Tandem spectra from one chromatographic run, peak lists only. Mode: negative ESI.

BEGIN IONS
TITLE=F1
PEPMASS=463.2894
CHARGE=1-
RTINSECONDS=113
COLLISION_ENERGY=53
74.0251 99
82.0307 98
91.9711 117
91.9766 226
161.1724 101
172.8780 101
449.7898 119
463.2900 999
END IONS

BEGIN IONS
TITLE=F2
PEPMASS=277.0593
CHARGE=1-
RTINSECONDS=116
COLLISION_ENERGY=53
74.0252 999
81.0350 534
91.9761 604
110.1237 583
277.0573 606
END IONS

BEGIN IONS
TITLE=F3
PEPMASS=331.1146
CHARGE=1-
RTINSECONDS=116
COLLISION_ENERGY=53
89.0251 999
91.9769 105
192.1176 63
225.1533 58
END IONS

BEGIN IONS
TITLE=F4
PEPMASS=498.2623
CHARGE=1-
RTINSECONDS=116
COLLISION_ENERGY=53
79.9580 285
82.0304 263
82.0887 188
91.9742 410
164.9722 167
462.2842 999
498.2677 601
END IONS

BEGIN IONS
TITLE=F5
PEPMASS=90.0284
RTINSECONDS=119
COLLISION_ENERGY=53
72.0172 29
82.6038 14
90.0285 999
END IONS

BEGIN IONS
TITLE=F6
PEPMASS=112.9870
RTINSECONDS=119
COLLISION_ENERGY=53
50.9010 65
57.5698 78
59.6221 65
68.9958 999
71.7133 71
81.2964 84
END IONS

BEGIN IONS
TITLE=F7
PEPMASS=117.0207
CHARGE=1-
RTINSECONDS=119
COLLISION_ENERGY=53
55.0187 39
73.0297 999
99.0098 67
117.0208 212
END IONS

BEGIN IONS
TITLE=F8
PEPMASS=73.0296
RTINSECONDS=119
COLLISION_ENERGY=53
55.0187 136
73.0296 999
END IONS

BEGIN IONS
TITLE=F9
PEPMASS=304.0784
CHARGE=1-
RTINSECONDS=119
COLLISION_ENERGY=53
61.9882 999
64.0153 341
98.1278 316
266.7681 342
END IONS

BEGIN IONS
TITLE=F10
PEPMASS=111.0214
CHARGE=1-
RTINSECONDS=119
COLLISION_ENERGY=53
78.0585 38
91.9716 85
91.9775 97
111.0214 999
END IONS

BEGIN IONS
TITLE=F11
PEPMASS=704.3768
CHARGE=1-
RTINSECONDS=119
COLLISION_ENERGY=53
59.0788 380
64.0520 450
66.9013 595
69.0486 401
82.0304 468
91.9767 600
247.1658 500
462.2851 999
591.4100 541
639.2561 540
END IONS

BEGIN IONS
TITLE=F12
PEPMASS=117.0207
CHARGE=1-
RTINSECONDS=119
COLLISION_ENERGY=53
56.0221 37
66.0095 37
73.0296 302
74.0330 999
92.9149 42
100.0131 63
100.9268 54
102.0024 41
END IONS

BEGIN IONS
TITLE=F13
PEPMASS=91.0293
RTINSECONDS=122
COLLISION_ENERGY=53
62.9962 55
63.9986 55
64.9591 55
91.0295 999
END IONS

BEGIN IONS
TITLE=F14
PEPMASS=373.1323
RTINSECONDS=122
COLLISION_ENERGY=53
71.0987 113
79.9368 119
79.9577 465
91.9728 249
91.9775 159
231.1750 399
275.1653 999
293.1760 393
373.1332 644
END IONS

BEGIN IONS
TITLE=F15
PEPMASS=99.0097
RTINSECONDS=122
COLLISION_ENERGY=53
55.0187 535
58.9296 127
82.9482 144
99.0098 999
END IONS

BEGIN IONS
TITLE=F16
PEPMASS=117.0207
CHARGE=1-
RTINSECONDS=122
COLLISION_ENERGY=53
52.0366 87
65.9511 99
68.8927 100
71.9957 104
73.0297 999
75.0338 937
84.8678 120
END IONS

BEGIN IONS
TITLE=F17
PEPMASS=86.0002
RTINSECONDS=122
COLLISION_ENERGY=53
50.0111 128
82.0442 152
86.0002 999
END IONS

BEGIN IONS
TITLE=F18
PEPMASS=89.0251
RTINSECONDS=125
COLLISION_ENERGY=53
71.0140 21
87.0093 20
89.0251 999
END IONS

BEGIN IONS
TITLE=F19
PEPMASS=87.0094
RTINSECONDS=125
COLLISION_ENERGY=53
74.5532 324
87.0095 999
END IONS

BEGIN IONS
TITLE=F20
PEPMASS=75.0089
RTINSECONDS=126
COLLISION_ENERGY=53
64.2984 63
75.0090 999
END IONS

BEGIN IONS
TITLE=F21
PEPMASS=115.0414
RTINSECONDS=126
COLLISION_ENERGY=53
50.9242 412
53.8971 404
57.0731 362
67.0075 430
91.9718 749
91.9771 999
END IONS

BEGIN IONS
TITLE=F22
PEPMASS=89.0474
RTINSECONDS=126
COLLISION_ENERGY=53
71.0140 999
87.0094 629
END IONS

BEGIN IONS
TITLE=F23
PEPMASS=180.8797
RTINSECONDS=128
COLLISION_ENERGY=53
51.0739 39
57.9755 999
59.9714 86
91.9759 61
116.9359 109
123.1516 46
180.8795 188
END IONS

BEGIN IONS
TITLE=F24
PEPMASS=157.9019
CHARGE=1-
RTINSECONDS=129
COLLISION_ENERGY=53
57.9755 608
88.1115 33
99.9268 999
105.1063 31
116.0272 30
116.0731 38
131.9232 108
143.0805 31
157.9022 408
END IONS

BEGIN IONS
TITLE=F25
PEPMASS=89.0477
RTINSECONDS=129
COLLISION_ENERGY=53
71.0138 999
87.0095 717
END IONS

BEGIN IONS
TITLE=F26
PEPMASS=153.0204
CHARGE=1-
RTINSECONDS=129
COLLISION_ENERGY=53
55.9716 79
79.9577 141
108.0231 999
109.0310 648
153.0205 248
END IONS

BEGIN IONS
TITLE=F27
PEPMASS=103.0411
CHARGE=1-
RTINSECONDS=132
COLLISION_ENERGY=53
57.0343 764
59.0137 383
73.0295 522
103.0413 999
END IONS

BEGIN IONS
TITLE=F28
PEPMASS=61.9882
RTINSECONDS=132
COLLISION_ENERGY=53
61.9883 999
END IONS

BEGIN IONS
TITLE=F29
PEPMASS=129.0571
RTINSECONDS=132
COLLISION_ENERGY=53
50.4699 917
59.8508 807
67.5487 771
68.7611 847
74.2399 858
76.8455 944
80.8846 750
84.9438 935
86.7952 977
100.6174 999
END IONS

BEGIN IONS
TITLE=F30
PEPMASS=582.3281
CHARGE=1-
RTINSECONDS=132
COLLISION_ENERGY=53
52.9322 275
67.4796 471
73.0297 999
89.7191 320
130.6988 324
167.2210 367
181.1981 387
222.3395 336
472.6062 377
END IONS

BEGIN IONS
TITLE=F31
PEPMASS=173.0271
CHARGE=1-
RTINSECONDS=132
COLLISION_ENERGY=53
73.9068 172
76.9510 175
101.0061 898
115.0222 633
173.0268 999
END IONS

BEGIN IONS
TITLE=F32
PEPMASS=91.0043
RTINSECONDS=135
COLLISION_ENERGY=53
50.3232 863
51.7036 873
55.1704 999
60.6298 856
END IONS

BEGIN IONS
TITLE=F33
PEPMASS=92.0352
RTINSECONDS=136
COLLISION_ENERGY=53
60.9423 169
64.0320 188
92.0354 999
END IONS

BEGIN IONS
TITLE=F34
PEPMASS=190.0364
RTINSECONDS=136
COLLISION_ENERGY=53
98.4312 384
98.8612 380
123.4214 450
132.0468 999
156.9493 402
END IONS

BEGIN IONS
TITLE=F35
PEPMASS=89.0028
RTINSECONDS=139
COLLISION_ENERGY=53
71.0140 999
87.0095 786
END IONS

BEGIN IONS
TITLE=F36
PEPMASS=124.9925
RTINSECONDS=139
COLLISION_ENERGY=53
79.9578 222
95.9531 21
96.9611 999
124.9927 245
END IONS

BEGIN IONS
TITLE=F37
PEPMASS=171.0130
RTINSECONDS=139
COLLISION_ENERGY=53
79.9576 999
107.0516 130
108.9502 29
171.0131 557
END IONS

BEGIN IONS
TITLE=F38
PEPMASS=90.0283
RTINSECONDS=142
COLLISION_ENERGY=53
50.7953 18
64.7199 16
72.0172 35
87.4872 17
88.0126 19
90.0284 999
END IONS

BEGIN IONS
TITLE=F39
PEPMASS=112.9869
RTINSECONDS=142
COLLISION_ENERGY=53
57.4078 55
68.9957 999
91.9748 73
97.7660 70
112.9874 75
END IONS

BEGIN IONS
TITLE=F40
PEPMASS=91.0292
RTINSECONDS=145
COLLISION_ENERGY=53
50.7510 107
53.4367 87
65.0559 99
67.6820 98
77.7639 103
91.0293 999
END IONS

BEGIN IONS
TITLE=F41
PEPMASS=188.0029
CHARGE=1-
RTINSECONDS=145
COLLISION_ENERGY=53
79.9577 958
107.0389 270
108.0468 999
116.0520 65
188.0031 300
END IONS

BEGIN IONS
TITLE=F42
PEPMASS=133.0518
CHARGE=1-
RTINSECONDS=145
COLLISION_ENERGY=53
89.0251 287
91.9738 329
99.9268 999
101.1132 220
107.0515 308
127.0133 251
END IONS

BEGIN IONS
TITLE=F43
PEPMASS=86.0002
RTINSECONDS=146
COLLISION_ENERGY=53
52.7549 148
61.3914 135
68.7763 163
70.2421 162
70.6469 143
76.4990 154
85.9999 999
END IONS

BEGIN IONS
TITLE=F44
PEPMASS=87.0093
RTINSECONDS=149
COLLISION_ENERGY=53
50.9138 103
55.9844 97
58.0040 97
58.8961 90
60.9750 103
69.9095 98
69.9159 86
72.0459 92
72.9896 103
75.9915 99
82.0438 114
82.0766 115
87.0093 999
END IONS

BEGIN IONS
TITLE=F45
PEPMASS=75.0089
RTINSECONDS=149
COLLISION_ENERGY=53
56.2228 48
56.3818 45
57.3485 45
75.0089 999
END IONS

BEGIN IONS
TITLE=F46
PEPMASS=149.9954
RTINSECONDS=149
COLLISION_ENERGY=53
63.5254 250
74.1973 274
102.0356 258
106.0060 543
106.2732 296
106.4241 302
149.9957 999
END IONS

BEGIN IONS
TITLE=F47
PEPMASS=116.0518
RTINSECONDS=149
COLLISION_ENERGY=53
55.9101 50
74.0249 236
103.9317 63
106.1340 65
116.0518 999
END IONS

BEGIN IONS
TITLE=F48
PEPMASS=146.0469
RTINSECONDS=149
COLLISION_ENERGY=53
50.0531 200
58.0296 642
74.0251 556
102.0573 497
121.8328 308
126.0881 241
146.0468 999
END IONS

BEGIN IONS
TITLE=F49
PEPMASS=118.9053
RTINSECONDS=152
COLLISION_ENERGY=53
63.3788 750
65.9048 751
70.1004 780
74.8151 769
80.2337 950
84.2869 825
87.7535 999
END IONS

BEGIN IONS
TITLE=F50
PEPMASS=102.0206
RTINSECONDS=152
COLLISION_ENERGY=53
52.6244 583
55.7001 618
66.8128 640
74.8443 645
87.4413 609
89.8477 697
102.0212 999
END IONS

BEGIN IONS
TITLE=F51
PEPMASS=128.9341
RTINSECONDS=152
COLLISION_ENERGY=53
71.0978 628
73.0717 999
84.9435 921
99.0211 812
126.9158 754
END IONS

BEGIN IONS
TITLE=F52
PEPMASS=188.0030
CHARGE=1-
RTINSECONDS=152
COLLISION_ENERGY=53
51.9198 107
61.8936 101
79.9578 862
80.9573 176
85.9614 102
99.9264 131
108.0419 164
109.0503 999
115.9222 385
144.9625 123
END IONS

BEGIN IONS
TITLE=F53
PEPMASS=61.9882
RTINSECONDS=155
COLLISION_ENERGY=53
61.9883 999
END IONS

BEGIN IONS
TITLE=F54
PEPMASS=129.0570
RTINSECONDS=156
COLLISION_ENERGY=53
60.5708 505
69.6737 458
75.7746 500
91.9720 706
91.9766 999
122.5434 595
129.0577 518
END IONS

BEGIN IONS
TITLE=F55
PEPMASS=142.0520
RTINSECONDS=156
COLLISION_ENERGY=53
54.9380 148
91.9727 437
91.9935 141
98.0257 307
142.0520 999
END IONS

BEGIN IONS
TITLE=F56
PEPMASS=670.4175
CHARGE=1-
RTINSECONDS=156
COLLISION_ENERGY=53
61.9882 999
71.0137 137
386.6813 106
420.9043 111
431.3867 137
607.4186 249
END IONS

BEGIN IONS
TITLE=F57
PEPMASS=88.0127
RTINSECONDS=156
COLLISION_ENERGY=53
59.9837 595
72.4456 590
88.0125 999
END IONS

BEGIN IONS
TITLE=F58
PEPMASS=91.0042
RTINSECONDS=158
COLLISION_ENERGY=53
53.1543 849
61.8913 788
72.4166 999
82.4900 904
END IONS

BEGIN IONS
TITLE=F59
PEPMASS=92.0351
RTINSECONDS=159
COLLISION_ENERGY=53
54.0306 119
64.9077 147
76.0544 153
92.0354 999
END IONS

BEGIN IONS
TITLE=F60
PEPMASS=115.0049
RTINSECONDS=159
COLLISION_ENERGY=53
54.3999 312
68.2379 329
71.0140 999
91.3370 365
91.9731 469
106.5702 455
END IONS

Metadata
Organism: Rattus norvegicus
Instrument: Thermo Q Exactive Orbitrap
This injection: time: 3 weeks treatment; dose: 15 mg/kg/day; health: control (group housed); material: serum; treatment: fluoxetine; group: Control
Project: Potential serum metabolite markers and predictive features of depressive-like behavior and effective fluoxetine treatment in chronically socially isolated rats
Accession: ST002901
